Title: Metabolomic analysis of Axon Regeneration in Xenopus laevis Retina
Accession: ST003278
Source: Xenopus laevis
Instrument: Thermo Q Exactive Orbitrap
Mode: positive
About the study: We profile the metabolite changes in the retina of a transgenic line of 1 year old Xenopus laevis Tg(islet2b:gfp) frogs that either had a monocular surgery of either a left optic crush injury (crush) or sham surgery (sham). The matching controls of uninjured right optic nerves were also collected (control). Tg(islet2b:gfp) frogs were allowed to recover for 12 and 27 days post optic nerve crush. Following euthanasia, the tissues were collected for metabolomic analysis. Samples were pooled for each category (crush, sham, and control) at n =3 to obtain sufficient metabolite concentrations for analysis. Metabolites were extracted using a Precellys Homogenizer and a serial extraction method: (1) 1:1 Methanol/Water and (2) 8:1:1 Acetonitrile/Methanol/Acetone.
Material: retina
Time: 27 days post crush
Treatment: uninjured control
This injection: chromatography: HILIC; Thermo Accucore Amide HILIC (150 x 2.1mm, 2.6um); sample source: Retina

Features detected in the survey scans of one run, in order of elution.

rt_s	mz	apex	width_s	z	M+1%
201	270.2782	9.9e5	4	-	-
201	368.4237	9.9e5	5	1	25
201	114.1277	9.6e5	4	-	-
201	97.0399	9.3e5	4	-	-
201	326.3769	9.3e5	5	-	-
201	378.1967	9.1e5	4	1	24
201	532.3825	8.8e5	4	1	33
201	144.9817	8.6e5	4	-	-
201	620.4346	8.6e5	4	1	42
201	222.1692	8.5e5	4	-	-
201	242.2833	8.4e5	4	-	-
201	212.1485	8.4e5	4	-	-
201	132.1016	8.4e5	3	-	-
201	153.1381	8.2e5	5	-	-
201	348.3248	8.0e5	5	-	-
201	230.2471	7.7e5	4	-	-
201	313.1973	7.5e5	3	-	-
201	195.1221	7.4e5	4	-	-
201	102.0551	7.4e5	4	-	-
201	488.3562	7.2e5	4	1	31
201	148.0963	7.2e5	4	-	-
201	203.1748	7.0e5	3	-	-
201	331.2078	7.0e5	5	-	-
201	251.1845	7.0e5	5	-	-
201	270.3144	6.9e5	4	-	-
201	328.2317	6.9e5	5	1	14
201	268.2108	6.9e5	4	-	-
201	215.1247	6.9e5	5	-	-
201	349.1820	6.8e5	4	-	-
201	476.3048	6.7e5	4	1	17
201	296.2936	6.5e5	7	-	-
201	116.1069	6.1e5	4	-	-
201	664.4606	6.1e5	4	1	37
201	316.3200	5.9e5	4	-	-
201	366.2908	5.8e5	4	-	-
201	371.0909	5.8e5	4	-	-
201	87.1001	5.5e5	3	-	-
201	158.1535	5.4e5	5	-	-
201	444.3303	5.3e5	5	-	-
201	393.2080	5.1e5	5	-	-
201	342.3354	5.1e5	5	-	-
201	286.3094	5.1e5	5	-	-
201	338.2595	5.0e5	4	-	-
201	255.1558	5.0e5	5	-	-
201	334.2858	4.8e5	5	-	-
201	708.4865	4.7e5	4	1	32
201	566.3434	4.6e5	5	-	-
201	155.1440	4.5e5	4	-	-
201	312.3613	4.5e5	5	-	-
201	336.2731	4.5e5	5	-	-
201	272.2574	4.4e5	4	-	-
201	90.0916	4.3e5	4	-	-
201	493.3119	4.3e5	5	-	-
201	101.1075	4.2e5	4	-	-
201	520.3309	4.1e5	4	1	28
201	374.3404	4.1e5	5	-	-
201	91.0544	4.0e5	5	-	-
201	88.0760	4.0e5	4	-	-
201	159.1123	4.0e5	5	-	-
201	71.0820	3.9e5	4	-	-
201	522.3173	3.9e5	4	-	-
201	330.3142	3.9e5	3	-	-
201	372.2577	3.8e5	5	-	-
201	272.2937	3.8e5	5	-	-
201	129.1384	3.7e5	5	-	-
201	146.9799	3.7e5	4	-	-
201	228.2314	3.7e5	5	-	-
201	278.0664	3.7e5	5	-	-
201	119.1178	3.7e5	5	-	-
201	387.0857	3.6e5	5	-	-
201	277.0768	3.6e5	5	-	-
201	654.3956	3.6e5	5	-	-
201	138.0909	3.5e5	4	-	-
201	302.2834	3.5e5	5	-	-
201	350.1655	3.4e5	13	-	-
201	212.2002	3.4e5	5	-	-
201	173.0780	3.3e5	5	-	-
201	610.3694	3.3e5	5	1	56
201	495.0888	3.3e5	5	-	-
201	202.1794	3.3e5	5	-	-
201	278.2317	3.2e5	5	-	-
201	698.4217	3.2e5	5	-	-
201	347.1293	3.2e5	6	-	-
201	160.1327	3.1e5	7	-	-
201	144.1378	3.0e5	5	-	-
201	597.3378	3.0e5	4	-	-
201	361.1450	3.0e5	5	-	-
201	200.2366	2.9e5	5	-	-
201	286.2728	2.9e5	6	-	-
201	472.3616	2.9e5	5	-	-
201	537.3382	2.9e5	5	-	-
201	162.1271	2.9e5	8	-	-
201	84.0578	2.8e5	4	-	-
201	321.1297	2.8e5	7	-	-
201	581.3637	2.8e5	5	-	-
201	409.1821	2.8e5	6	-	-
201	437.2341	2.8e5	5	-	-
201	252.1433	2.7e5	5	-	-
201	239.1480	2.7e5	7	-	-
201	405.0518	2.7e5	5	-	-
201	511.0838	2.7e5	6	-	-
201	564.3569	2.7e5	4	-	-
201	172.1690	2.7e5	8	-	-
201	536.3632	2.6e5	5	-	-
201	143.1175	2.6e5	5	-	-
201	403.1918	2.6e5	5	-	-
201	641.3636	2.6e5	7	-	-
201	388.3923	2.5e5	5	-	-
201	326.2524	2.5e5	4	-	-
201	72.0813	2.4e5	4	-	-
201	478.2913	2.4e5	5	-	-
201	183.1617	2.4e5	4	-	-
201	428.3353	2.4e5	5	-	-
201	155.1538	2.4e5	5	-	-
201	163.1225	2.4e5	6	-	-
201	210.1330	2.3e5	5	-	-
201	122.0963	2.3e5	5	-	-
201	124.0823	2.3e5	4	-	-
201	99.0555	2.3e5	5	-	-
201	336.3096	2.3e5	5	-	-
201	362.3037	2.2e5	9	-	-
201	481.2597	2.2e5	5	-	-
201	479.0939	2.2e5	12	-	-
201	121.9743	2.2e5	7	-	-
201	752.5124	2.2e5	5	-	-
201	75.0939	2.2e5	5	-	-
201	376.3558	2.2e5	6	-	-
201	400.3044	2.1e5	5	-	-
201	631.2991	2.1e5	8	-	-
201	796.5387	2.1e5	5	-	-
201	322.1342	2.1e5	5	-	-
201	129.1020	2.1e5	5	-	-
201	186.1847	2.1e5	4	-	-
201	350.3250	2.1e5	6	-	-
201	509.2857	2.0e5	7	-	-
201	177.1381	2.0e5	6	-	-
201	322.2942	2.0e5	6	-	-
201	205.0788	2.0e5	6	-	-
201	165.1382	2.0e5	6	-	-
201	340.3925	2.0e5	5	-	-
201	301.2841	2.0e5	5	-	-
201	354.2834	1.9e5	5	-	-
201	128.1431	1.9e5	5	-	-
201	209.1642	1.9e5	5	-	-
201	449.2857	1.9e5	5	-	-
201	124.0867	1.9e5	4	-	-
201	364.3407	1.9e5	5	-	-
201	280.1898	1.9e5	12	-	-
201	224.1749	1.8e5	10	-	-
201	244.2264	1.8e5	5	-	-
201	174.1847	1.8e5	6	-	-
201	274.2732	1.8e5	5	-	-
201	242.2468	1.7e5	5	-	-
201	328.3196	1.7e5	4	-	-
201	127.0994	1.7e5	4	-	-
201	329.3148	1.7e5	5	-	-
201	369.3826	1.7e5	4	-	-
201	416.2839	1.6e5	6	-	-
201	625.3898	1.6e5	4	-	-
201	506.3228	1.6e5	7	-	-
201	181.1693	1.6e5	8	-	-
201	291.2151	1.6e5	6	-	-
201	190.1067	1.6e5	5	-	-
201	587.2727	1.6e5	13	-	-
201	171.1486	1.5e5	9	-	-
201	375.1607	1.5e5	7	-	-
207	102.0915	2.2e6	6	-	-
207	113.1073	2.0e6	6	1	7
207	139.1226	1.8e6	7	-	-
207	146.1171	1.7e6	5	-	-
207	318.2911	1.6e6	7	1	20
207	360.3611	1.5e6	6	1	29
207	299.3047	1.5e6	7	1	19
207	285.2891	1.4e6	6	1	18
207	271.2734	1.4e6	6	1	16
207	69.0453	1.4e6	6	-	-
207	130.1588	1.4e6	7	-	-
207	313.3202	1.3e6	6	1	19
207	167.1538	1.2e6	5	-	-
207	111.0917	1.2e6	7	-	-
207	314.3041	1.1e6	7	1	19
207	282.3146	1.1e6	6	1	21
207	233.2005	1.1e6	6	1	16
207	88.1124	1.1e6	5	-	-
207	263.0880	9.6e5	7	1	17
207	102.1279	9.3e5	6	-	-
207	228.2679	9.0e5	7	1	13
207	195.1486	8.6e5	6	1	14
207	118.1226	7.8e5	6	-	-
207	155.1174	7.7e5	6	-	-
207	273.1663	7.4e5	6	1	15
207	182.1898	7.1e5	7	-	-
207	217.1040	7.0e5	7	-	-
207	240.1797	6.9e5	7	-	-
207	353.1441	6.8e5	7	-	-
207	208.1173	6.6e5	6	-	-
207	346.3092	6.4e5	7	1	26
207	308.2420	6.3e5	7	-	-
207	344.2267	6.3e5	7	-	-
207	388.2526	6.2e5	7	-	-
207	300.2007	6.1e5	7	-	-
207	196.2054	6.1e5	4	1	13
207	258.2783	6.0e5	7	-	-
207	337.1451	5.0e5	7	-	-
207	114.1277	4.9e5	7	-	-
207	127.1228	4.8e5	6	-	-
207	193.1330	4.7e5	7	-	-
207	576.4086	4.7e5	7	-	-
207	296.2422	4.6e5	7	-	-
207	153.1382	4.5e5	7	-	-
207	118.0862	4.3e5	7	-	-
207	316.3199	4.0e5	8	-	-
207	318.2781	3.8e5	6	-	-
207	312.2886	3.8e5	6	-	-
207	368.4238	3.8e5	8	-	-
207	261.1300	3.7e5	6	-	-
207	313.1974	3.4e5	9	-	-
207	251.1845	3.4e5	7	-	-
207	270.2782	3.2e5	8	-	-
207	132.1016	3.1e5	4	-	-
207	148.0964	3.0e5	7	-	-
207	664.4608	3.0e5	7	-	-
207	348.3248	2.9e5	6	-	-
207	328.2317	2.9e5	7	-	-
207	326.3770	2.9e5	8	-	-
207	230.2471	2.7e5	7	-	-
207	242.2834	2.5e5	9	-	-
207	203.1748	2.5e5	7	-	-
207	215.1247	2.3e5	7	-	-
207	366.2909	2.2e5	4	-	-
207	158.1535	2.1e5	8	-	-
207	159.1123	2.1e5	4	-	-
207	286.3094	2.1e5	9	-	-
207	255.1558	2.0e5	7	-	-
207	272.2574	2.0e5	8	-	-
207	334.2858	1.9e5	8	-	-
207	272.2938	1.8e5	7	-	-
207	330.3142	1.8e5	7	-	-
207	520.3310	1.8e5	7	-	-
207	393.2081	1.8e5	5	-	-
207	379.2002	1.8e5	10	-	-
207	138.0910	1.6e5	10	-	-
207	338.2596	1.6e5	8	-	-
208	102.0551	9.1e5	5	-	-
208	371.0909	2.1e5	10	-	-
208	183.1617	1.9e5	9	-	-
208	312.3613	1.8e5	9	-	-
208	212.2002	1.5e5	8	-	-
210	324.1500	2.2e6	7	1	21
210	115.1229	9.2e5	6	-	-
210	378.1967	8.3e5	4	-	-
210	79.9901	7.3e5	6	-	-
210	256.1746	5.9e5	7	-	-
210	532.3826	5.6e5	6	1	34
210	305.1560	5.4e5	6	-	-
210	284.3221	4.8e5	7	-	-
210	620.4346	4.6e5	7	1	40
210	432.2788	4.5e5	6	-	-
210	101.1075	4.5e5	6	-	-
210	488.3564	4.4e5	7	1	33
210	277.1131	4.3e5	8	-	-
210	476.3049	3.8e5	6	-	-
210	336.2732	3.2e5	7	-	-
210	349.1820	3.1e5	6	-	-
210	444.3304	3.0e5	7	-	-
210	566.3437	2.9e5	6	-	-
210	610.3694	2.7e5	7	-	-
210	708.4868	2.7e5	7	-	-
210	270.3145	2.3e5	8	-	-
210	577.4119	2.2e5	6	-	-
210	493.3120	2.1e5	5	-	-
210	110.0713	2.1e5	6	-	-
210	522.3173	2.0e5	6	-	-
210	654.3956	2.0e5	14	-	-
210	472.3616	2.0e5	6	-	-
210	564.8880	1.9e5	5	-	-
210	71.0820	1.9e5	8	-	-
210	126.1105	1.8e5	8	-	-
210	129.1384	1.7e5	9	-	-
210	578.9032	1.7e5	4	-	-
210	279.0830	1.6e5	8	-	-
210	372.2579	1.6e5	6	-	-
210	239.1480	1.6e5	7	-	-
210	345.2297	1.6e5	7	-	-
210	327.2994	1.5e5	15	-	-
210	665.4640	1.5e5	10	-	-
211	97.0399	8.3e5	8	-	-
212	102.0551	6.3e5	3	-	-
213	82.0530	1.8e6	5	-	-
218	102.0551	1.7e6	6	-	-
218	100.0871	8.4e5	8	-	-
218	333.3333	6.5e5	9	-	-
218	88.1124	5.7e5	10	-	-
218	305.3022	3.7e5	10	-	-
218	282.3147	3.6e5	9	-	-
218	299.3128	3.2e5	9	-	-
218	167.1539	3.1e5	9	-	-
218	368.4237	1.5e5	12	-	-
220	102.1279	7.3e5	10	-	-
221	97.0399	2.2e6	9	-	-
221	84.0578	7.2e5	8	-	-
221	83.0562	1.9e5	9	-	-
222	101.1075	2.6e5	10	-	-
222	100.0395	1.8e5	10	-	-
223	304.2989	2.0e6	8	-	-
223	352.1812	1.9e6	10	1	22
223	298.3094	1.7e6	9	-	-
223	139.1226	1.1e6	9	-	-
223	101.1156	1.0e6	18	-	-
223	130.1588	1.0e6	13	-	-
223	102.1278	8.3e5	12	-	-
223	195.1487	6.8e5	8	-	-
223	155.1174	6.6e5	19	-	-
223	240.1796	5.9e5	41	-	-
223	360.3612	5.9e5	8	-	-
223	378.1969	5.7e5	8	-	-
223	318.2911	5.6e5	10	-	-
223	182.1898	5.5e5	13	1	9
223	212.1485	5.0e5	38	-	-
223	127.1228	4.7e5	9	-	-
223	296.2422	4.7e5	9	-	-
223	308.2420	4.6e5	21	-	-
223	268.2108	3.9e5	34	-	-
223	193.1330	3.6e5	12	-	-
223	146.1171	3.3e5	5	-	-
223	195.1221	3.0e5	84	-	-
223	620.4348	3.0e5	7	-	-
223	251.1843	3.0e5	43	-	-
223	320.2882	2.6e5	5	-	-
223	576.4085	2.4e5	13	1	55
223	316.3200	2.4e5	10	-	-
223	346.3092	2.4e5	9	-	-
223	432.2789	2.3e5	7	-	-
223	148.0964	2.3e5	12	-	-
223	357.3462	2.2e5	9	-	-
223	210.1594	1.9e5	6	-	-
223	183.1618	1.9e5	9	-	-
223	348.3249	1.8e5	7	-	-
223	124.0868	1.8e5	13	-	-
223	336.2732	1.7e5	13	-	-
223	294.2265	1.7e5	5	-	-
223	159.1124	1.7e5	14	-	-
223	124.1119	1.7e5	43	-	-
226	100.0871	8.8e5	5	1	5
226	71.0245	5.6e5	30	-	-
227	136.0501	3.7e5	82	-	-
227	122.0810	1.9e5	34	-	-
229	118.1225	6.0e5	15	-	-
229	96.0640	5.8e5	17	-	-
229	120.0555	3.3e5	15	-	-
230	100.0871	7.5e5	4	-	-
230	138.1216	4.4e5	63	-	-
233	88.0953	2.7e5	34	-	-
233	83.0531	2.0e5	7	-	-
236	104.1071	1.3e6	5	-	-
236	102.1278	1.1e6	14	-	-
236	143.1175	5.7e5	28	-	-
236	250.2003	5.1e5	83	-	-
236	318.2909	4.6e5	7	-	-
236	146.1170	3.2e5	6	-	-
236	299.3125	2.2e5	7	-	-
236	312.2156	1.9e5	7	-	-
236	132.1015	1.7e5	10	-	-
236	343.2941	1.6e5	7	-	-
238	72.0812	6.1e5	57	1	7
239	95.0242	5.6e5	69	-	-
239	79.0295	2.0e5	26	-	-
240	101.0711	3.7e5	30	-	-
240	96.0558	3.4e5	49	-	-
243	158.1534	1.0e6	21	1	11
243	99.0918	2.5e5	26	-	-
243	166.1221	1.7e5	12	-	-
244	278.2315	1.9e5	42	3	64
245	278.0661	2.4e5	9	2	51
245	233.1739	2.3e5	44	-	-
246	84.0577	7.5e5	10	1	6
246	315.2629	1.6e5	9	-	-
247	138.0658	1.3e6	41	-	-
248	86.0967	5.1e5	9	-	-
248	182.1282	3.9e5	18	-	-
248	120.0554	3.0e5	64	-	-
249	102.1278	8.0e5	7	-	-
250	100.0870	8.8e5	5	-	-
252	129.1019	8.6e5	25	-	-
252	80.0499	2.2e5	43	-	-
252	159.1123	1.8e5	19	-	-
252	83.0682	1.7e5	10	-	-
252	109.0760	1.6e5	21	-	-
253	97.0762	1.5e6	8	-	-
253	114.1106	8.3e5	19	-	-
253	168.1125	5.6e5	18	-	-
253	202.1794	1.7e5	23	-	-
253	170.1282	1.6e5	17	-	-
254	85.0763	2.5e5	18	-	-
255	84.0577	7.0e5	7	-	-
256	138.0657	1.4e6	30	-	-
256	141.1017	4.6e5	20	-	-
256	101.0710	3.7e5	17	-	-
256	160.1326	2.8e5	10	-	-
256	212.1516	2.4e5	14	-	-
